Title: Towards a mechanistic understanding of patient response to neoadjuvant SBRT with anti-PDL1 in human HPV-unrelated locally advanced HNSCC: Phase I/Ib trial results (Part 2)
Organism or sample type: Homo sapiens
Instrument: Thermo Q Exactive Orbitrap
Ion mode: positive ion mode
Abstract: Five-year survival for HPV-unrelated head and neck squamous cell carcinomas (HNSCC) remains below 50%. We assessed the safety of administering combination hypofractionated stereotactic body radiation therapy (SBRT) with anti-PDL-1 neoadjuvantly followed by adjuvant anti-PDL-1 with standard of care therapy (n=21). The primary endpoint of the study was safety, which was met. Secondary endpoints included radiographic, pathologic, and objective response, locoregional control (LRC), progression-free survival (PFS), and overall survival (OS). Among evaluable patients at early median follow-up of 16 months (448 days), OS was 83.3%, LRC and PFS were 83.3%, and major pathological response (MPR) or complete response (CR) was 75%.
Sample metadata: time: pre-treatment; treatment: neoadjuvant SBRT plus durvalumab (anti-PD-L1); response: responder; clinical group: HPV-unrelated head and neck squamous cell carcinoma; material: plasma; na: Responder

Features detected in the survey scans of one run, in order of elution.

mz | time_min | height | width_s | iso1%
152.082 | 3.59 | 6.1e3 | 5 | -
175.098 | 3.59 | 5.6e3 | 5 | -
72.044 | 3.59 | 5.4e3 | 6 | -
137.082 | 3.59 | 3.4e3 | 5 | -
134.071 | 3.59 | 3.3e3 | 5 | -
107.060 | 3.59 | 3.2e3 | 5 | -
135.079 | 3.59 | 3.2e3 | 5 | -
216.981 | 3.59 | 3.0e3 | 7 | -
150.066 | 3.59 | 2.9e3 | 5 | -
218.104 | 3.59 | 2.8e3 | 5 | -
177.077 | 3.59 | 2.6e3 | 5 | -
188.093 | 3.59 | 2.6e3 | 5 | -
202.109 | 3.59 | 2.4e3 | 3 | -
126.066 | 3.59 | 2.4e3 | 5 | -
740.522 | 3.59 | 2.0e3 | 7 | -
109.022 | 3.59 | 2.0e3 | 24 | -
139.050 | 3.59 | 2.0e3 | 8 | -
375.214 | 3.59 | 2.0e3 | 5 | -
112.087 | 3.59 | 1.9e3 | 5 | -
158.986 | 3.59 | 1.6e3 | 7 | -
131.962 | 3.59 | 1.2e3 | 4 | -
133.063 | 3.60 | 2.9e3 | 29 | -
252.196 | 3.60 | 1.6e3 | 5 | -
752.557 | 3.60 | 1.4e3 | 5 | -
867.543 | 3.60 | 1.4e3 | 4 | -
256.263 | 3.60 | 1.3e3 | 3 | -
75.063 | 3.60 | 1.1e3 | 7 | -
138.906 | 3.61 | 5.4e3 | 3 | -
613.182 | 3.61 | 2.3e3 | 12 | -
176.953 | 3.61 | 2.1e3 | 6 | -
84.064 | 3.62 | 7.2e4 | 6 | -
610.184 | 3.62 | 1.6e4 | 12 | -
558.095 | 3.62 | 7.7e3 | 8 | -
100.039 | 3.62 | 4.5e3 | 2 | -
114.074 | 3.62 | 4.1e3 | 4 | -
98.047 | 3.62 | 3.9e3 | 8 | -
159.076 | 3.62 | 3.0e3 | 5 | -
107.070 | 3.62 | 2.9e3 | 4 | -
560.092 | 3.62 | 2.6e3 | 6 | -
751.574 | 3.62 | 2.6e3 | 4 | -
690.562 | 3.62 | 2.5e3 | 7 | -
140.991 | 3.62 | 2.5e3 | 10 | -
776.557 | 3.62 | 2.4e3 | 5 | -
182.022 | 3.62 | 2.1e3 | 15 | -
799.668 | 3.62 | 2.0e3 | 7 | -
744.587 | 3.62 | 1.9e3 | 9 | -
753.557 | 3.62 | 1.8e3 | 7 | -
617.475 | 3.62 | 1.5e3 | 3 | -
219.976 | 3.62 | 1.5e3 | 8 | -
164.143 | 3.62 | 1.4e3 | 4 | -
133.033 | 3.62 | 1.1e3 | 3 | -
198.185 | 3.62 | 1.1e3 | 3 | -
81.045 | 3.63 | 8.4e4 | 2 | -
140.082 | 3.63 | 4.9e4 | 4 | 6
99.055 | 3.63 | 3.1e4 | 2 | -
100.063 | 3.63 | 2.5e4 | 2 | -
85.040 | 3.63 | 2.3e4 | 2 | -
71.060 | 3.63 | 1.2e4 | 3 | -
84.057 | 3.63 | 1.1e4 | 9 | -
862.624 | 3.63 | 5.2e3 | 5 | 59
96.056 | 3.63 | 4.9e3 | 7 | -
85.076 | 3.63 | 3.3e3 | 3 | -
884.606 | 3.63 | 3.1e3 | 6 | -
79.042 | 3.63 | 2.3e3 | 7 | -
91.504 | 3.63 | 2.3e3 | 6 | -
611.184 | 3.64 | 7.5e3 | 13 | -
559.093 | 3.64 | 4.8e3 | 8 | -
536.165 | 3.65 | 2.3e4 | 7 | 52
103.955 | 3.66 | 5.2e4 | 3 | -
195.993 | 3.66 | 2.4e3 | 11 | -
137.025 | 3.66 | 1.7e3 | 8 | -
167.999 | 3.66 | 1.5e3 | 11 | -
771.572 | 3.66 | 1.2e3 | 3 | -
172.976 | 3.66 | 1.1e3 | 3 | -
72.081 | 3.66 | 1.0e3 | 5 | -
99.055 | 3.67 | 2.7e4 | 2 | -
94.052 | 3.67 | 2.8e3 | 7 | -
143.981 | 3.67 | 2.1e3 | 10 | -
126.103 | 3.67 | 1.6e3 | 5 | -
81.045 | 3.68 | 7.9e4 | 3 | 4
140.082 | 3.68 | 6.4e4 | 2 | -
179.093 | 3.68 | 2.3e4 | 2 | -
163.098 | 3.68 | 2.1e4 | 2 | -
98.071 | 3.68 | 9.6e3 | 2 | -
71.060 | 3.68 | 9.4e3 | 2 | -
149.082 | 3.68 | 6.4e3 | 3 | -
100.039 | 3.68 | 3.8e3 | 6 | -
174.090 | 3.68 | 3.1e3 | 3 | -
152.082 | 3.69 | 7.3e3 | 3 | -
120.056 | 3.69 | 7.0e3 | 3 | -
612.182 | 3.69 | 6.5e3 | 10 | -
841.528 | 3.69 | 4.5e3 | 4 | 47
123.055 | 3.69 | 3.9e3 | 2 | -
836.670 | 3.69 | 2.4e3 | 4 | -
760.639 | 3.69 | 2.0e3 | 7 | -
806.059 | 3.69 | 1.5e3 | 3 | -
767.069 | 3.69 | 1.4e3 | 4 | -
103.955 | 3.69 | 8.4e4 | 2 | -
557.094 | 3.69 | 1.4e4 | 9 | -
130.095 | 3.69 | 4.2e3 | 5 | -
774.539 | 3.69 | 2.8e3 | 5 | -
799.541 | 3.69 | 2.5e3 | 6 | -
151.123 | 3.69 | 2.5e3 | 8 | -
93.057 | 3.69 | 1.7e3 | 4 | -
164.998 | 3.70 | 3.5e3 | 5 | -
790.534 | 3.70 | 3.5e3 | 5 | -
236.998 | 3.71 | 9.9e3 | 5 | -
607.252 | 3.71 | 5.9e3 | 3 | -
864.512 | 3.71 | 4.8e3 | 5 | -
200.859 | 3.71 | 3.8e3 | 4 | -
753.588 | 3.71 | 3.3e3 | 7 | -
782.061 | 3.71 | 2.7e3 | 6 | -
119.058 | 3.71 | 2.3e3 | 4 | -
133.063 | 3.71 | 2.3e3 | 5 | -
144.113 | 3.71 | 2.2e3 | 4 | -
770.603 | 3.71 | 1.7e3 | 6 | -
585.270 | 3.72 | 5.9e4 | 3 | 35
138.906 | 3.72 | 3.4e4 | 4 | -
629.234 | 3.72 | 1.8e4 | 3 | 46
140.904 | 3.72 | 1.8e4 | 5 | -
181.930 | 3.72 | 1.2e4 | 5 | -
163.001 | 3.72 | 9.8e3 | 5 | -
106.039 | 3.72 | 9.7e3 | 5 | -
110.071 | 3.72 | 7.3e3 | 6 | -
299.138 | 3.72 | 6.6e3 | 3 | -
122.924 | 3.72 | 6.3e3 | 4 | -
584.262 | 3.72 | 6.0e3 | 2 | -
359.240 | 3.72 | 5.0e3 | 7 | -
87.092 | 3.72 | 3.5e3 | 6 | -
142.901 | 3.72 | 3.0e3 | 6 | -
120.102 | 3.72 | 2.8e3 | 4 | -
258.980 | 3.72 | 2.8e3 | 4 | -
73.076 | 3.72 | 2.4e3 | 4 | -
299.110 | 3.72 | 2.0e3 | 4 | -
102.128 | 3.73 | 3.5e5 | 4 | 7
74.096 | 3.73 | 2.8e5 | 5 | 4
103.955 | 3.73 | 2.1e5 | 3 | 2
89.068 | 3.73 | 1.9e5 | 7 | 4
121.974 | 3.73 | 1.5e5 | 5 | 2
82.945 | 3.73 | 1.1e5 | 5 | -
88.112 | 3.73 | 1.1e5 | 3 | 6
247.166 | 3.73 | 6.0e4 | 4 | 14
86.096 | 3.73 | 3.4e4 | 4 | 5
148.993 | 3.73 | 2.7e4 | 3 | -
208.891 | 3.73 | 1.7e4 | 3 | -
198.862 | 3.73 | 1.5e4 | 4 | -
196.865 | 3.73 | 1.5e4 | 4 | -
179.933 | 3.73 | 1.5e4 | 5 | -
118.122 | 3.73 | 1.4e4 | 3 | -
158.998 | 3.73 | 1.2e4 | 3 | -
306.819 | 3.73 | 1.1e4 | 3 | -
130.159 | 3.73 | 9.9e3 | 3 | -
262.180 | 3.73 | 9.5e3 | 3 | -
111.092 | 3.73 | 7.9e3 | 5 | -
116.082 | 3.73 | 7.3e3 | 3 | -
461.323 | 3.73 | 6.9e3 | 2 | -
248.056 | 3.73 | 6.6e3 | 3 | -
308.816 | 3.73 | 6.1e3 | 3 | -
137.948 | 3.73 | 6.1e3 | 3 | -
123.964 | 3.73 | 6.0e3 | 4 | -
256.820 | 3.73 | 5.5e3 | 5 | -
220.865 | 3.73 | 5.4e3 | 3 | -
112.896 | 3.73 | 5.4e3 | 3 | -
116.143 | 3.73 | 5.2e3 | 5 | -
477.297 | 3.73 | 5.1e3 | 2 | -
276.878 | 3.73 | 5.0e3 | 2 | -
254.823 | 3.73 | 4.7e3 | 3 | -
543.325 | 3.73 | 4.5e3 | 7 | -
222.867 | 3.73 | 4.4e3 | 2 | -
123.092 | 3.73 | 4.3e3 | 6 | -
127.086 | 3.73 | 4.3e3 | 4 | -
135.003 | 3.73 | 4.3e3 | 4 | -
264.852 | 3.73 | 4.2e3 | 2 | -
78.031 | 3.73 | 4.0e3 | 3 | -
223.884 | 3.73 | 4.0e3 | 4 | -
129.102 | 3.73 | 3.9e3 | 4 | -
261.892 | 3.73 | 3.8e3 | 2 | -
148.112 | 3.73 | 3.7e3 | 3 | -
167.922 | 3.73 | 3.5e3 | 3 | -
112.112 | 3.73 | 3.5e3 | 3 | -
155.154 | 3.73 | 3.4e3 | 4 | -
132.987 | 3.73 | 3.3e3 | 4 | -
233.913 | 3.73 | 3.3e3 | 2 | -
280.821 | 3.73 | 3.0e3 | 3 | -
192.138 | 3.73 | 2.9e3 | 3 | -
99.092 | 3.73 | 2.8e3 | 4 | -
781.617 | 3.73 | 2.4e3 | 6 | -
314.779 | 3.73 | 2.3e3 | 3 | -
162.112 | 3.73 | 2.2e3 | 4 | -
214.836 | 3.73 | 2.0e3 | 3 | -
90.977 | 3.74 | 2.5e5 | 3 | -
804.551 | 3.74 | 1.1e5 | 6 | 48
132.003 | 3.74 | 1.1e5 | 3 | 3
69.045 | 3.74 | 1.0e5 | 3 | 3
226.951 | 3.74 | 9.5e4 | 3 | -
158.964 | 3.74 | 9.4e4 | 3 | -
153.139 | 3.74 | 8.8e4 | 3 | 10
780.551 | 3.74 | 7.9e4 | 6 | 49
216.923 | 3.74 | 7.5e4 | 3 | -
150.128 | 3.74 | 4.7e4 | 3 | 11
